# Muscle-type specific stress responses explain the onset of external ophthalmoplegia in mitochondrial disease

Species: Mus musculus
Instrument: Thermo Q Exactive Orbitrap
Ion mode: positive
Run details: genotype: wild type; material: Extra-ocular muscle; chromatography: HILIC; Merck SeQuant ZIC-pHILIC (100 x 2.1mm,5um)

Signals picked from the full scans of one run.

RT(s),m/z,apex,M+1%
748,405.009,2.3e5,-
748,256.928,1.6e5,-
748,118.082,1.1e5,-
748,153.139,9.8e4,-
749,218.984,5.1e5,-
749,203.007,4.4e5,10
749,408.623,3.1e5,32
749,328.098,2.8e5,-
749,176.962,1.9e5,-
749,527.158,1.6e5,-
749,323.668,1.1e5,-
749,416.860,1.0e5,-
750,291.130,1.1e6,12
750,414.884,9.4e4,-
751,186.016,1.4e5,-
752,303.047,1.5e5,-
754,391.171,1.2e5,-
755,58.065,2.3e5,-
756,64.016,4.5e5,-
756,176.038,2.3e5,-
756,248.076,1.6e5,-
756,319.113,1.1e5,-
756,358.021,9.4e4,-
757,198.097,9.0e5,7
757,274.014,2.9e5,-
757,218.125,2.7e5,-
757,260.044,1.1e5,-
757,157.134,9.5e4,-
758,152.057,6.8e5,-
758,301.071,1.5e5,-
758,462.042,1.4e5,-
759,589.148,1.4e5,-
759,285.093,9.7e4,-
761,203.053,5.8e5,-
761,386.047,3.9e5,-
761,244.079,2.1e5,-
761,383.116,1.7e5,-
762,360.024,9.5e5,11
762,422.036,1.7e5,-
762,442.147,1.3e5,-
